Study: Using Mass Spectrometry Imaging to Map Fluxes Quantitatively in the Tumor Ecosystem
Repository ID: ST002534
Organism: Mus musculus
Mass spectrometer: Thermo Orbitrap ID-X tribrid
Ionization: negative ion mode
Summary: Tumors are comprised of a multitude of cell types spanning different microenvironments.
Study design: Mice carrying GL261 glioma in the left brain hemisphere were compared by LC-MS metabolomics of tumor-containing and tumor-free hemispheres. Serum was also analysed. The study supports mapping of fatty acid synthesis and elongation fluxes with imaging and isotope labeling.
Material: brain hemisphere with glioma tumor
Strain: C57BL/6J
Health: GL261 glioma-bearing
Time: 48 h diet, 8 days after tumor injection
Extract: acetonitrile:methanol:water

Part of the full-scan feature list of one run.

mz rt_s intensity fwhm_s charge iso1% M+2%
111.008 111 5.1e3 5 - - -
468.105 111 5.0e3 9 - - -
137.035 111 4.4e3 5 - - -
116.934 111 4.3e3 18 - - -
115.076 111 4.3e3 15 - - -
80.965 111 4.3e3 15 - - -
159.102 111 4.3e3 5 - - -
136.040 111 3.4e3 9 - - -
157.050 111 3.2e3 13 - - -
94.030 111 3.2e3 9 - - -
155.035 111 3.0e3 7 - - -
175.097 111 2.6e3 11 - - -
201.113 111 2.6e3 14 - - -
89.042 111 2.3e3 36 - - -
187.041 113 3.2e4 7 - - -
95.980 113 2.7e4 48 - - -
166.017 113 2.2e4 7 - - -
221.030 113 2.1e4 7 - - -
125.035 113 2.0e4 5 - - -
117.019 113 1.9e4 5 - - -
173.495 113 1.7e4 9 - - -
188.045 113 1.7e4 11 - - -
130.051 113 1.7e4 9 - - -
201.058 113 1.5e4 21 - - -
101.943 113 1.5e4 5 - - -
469.744 113 1.4e4 5 - - -
468.741 113 1.4e4 5 2 53 -
135.030 113 1.4e4 11 - - -
191.020 113 1.2e4 7 - - -
78.959 113 1.1e4 7 - - -
481.749 113 1.1e4 5 - - -
189.004 113 1.1e4 9 - - -
151.051 113 1.1e4 5 - - -
77.970 113 1.0e4 24 - - -
160.061 113 1.0e4 9 - - -
378.241 113 9.2e3 5 - - -
101.942 113 8.9e3 5 - - -
202.061 113 8.8e3 29 - - -
486.768 113 7.7e3 5 - - -
79.030 113 7.7e3 20 - - -
270.813 113 6.5e3 24 - - -
473.256 113 5.3e3 5 - - -
140.986 113 5.0e3 7 - - -
92.032 113 4.8e3 20 - - -
437.074 113 4.5e3 11 - - -
203.092 113 3.9e3 7 - - -
488.774 113 3.0e3 7 - - -
129.092 113 2.7e3 11 - - -
99.045 113 2.5e3 13 - - -
92.037 113 2.0e3 20 - - -
149.046 113 1.8e3 14 - - -
190.052 115 2.9e4 7 - - -
88.040 115 1.3e4 7 - - -
202.061 117 7.2e3 14 - - -
137.061 117 3.8e3 7 - - -
74.024 117 2.4e3 14 - - -
126.905 118 3.3e4 24 - - -
186.045 118 1.9e4 9 - - -
105.046 118 1.3e4 18 - - -
88.041 120 1.6e4 9 1 13 -
77.970 122 4.4e3 11 - - -
281.249 122 3.1e3 53 - - -
89.018 122 3.0e3 20 - - -
154.947 124 4.6e3 16 - - -
111.019 126 1.3e4 7 - - -
89.019 126 6.7e3 18 - - -
157.123 126 5.0e3 12 - - -
174.056 126 4.1e3 12 - - -
92.038 126 3.4e3 20 - - -
196.028 126 3.4e3 12 - - -
191.075 126 2.0e3 9 - - -
189.056 127 3.1e4 14 1 20 104
193.062 127 1.1e4 18 - - -
221.013 127 9.3e3 11 - - -
224.022 127 5.0e3 20 - - -
223.019 127 3.4e3 21 - - -
152.002 127 3.3e3 11 - - -
192.998 127 2.3e3 12 - - -
92.012 127 1.8e3 21 - - -
87.009 129 2.4e4 16 - - -
114.030 129 2.2e4 5 - - -
113.027 129 2.1e4 9 - - -
173.495 129 1.7e4 7 - - -
270.975 129 1.1e4 9 - - -
188.042 129 9.7e3 9 - - -
71.014 129 6.3e3 18 - - -
88.012 129 6.2e3 12 - - -
187.038 129 6.0e3 20 - - -
89.015 129 5.9e3 11 - - -
181.047 129 5.4e3 9 - - -
115.021 129 5.2e3 14 - - -
221.012 129 4.8e3 23 - - -
271.979 129 4.6e3 12 - - -
89.032 129 4.4e3 12 - - -
272.983 129 3.8e3 14 - - -
222.016 129 3.7e3 18 - - -
92.038 129 3.4e3 18 - - -
114.936 129 3.3e3 14 - - -
193.082 129 2.9e3 7 - - -
89.032 129 2.9e3 20 - - -
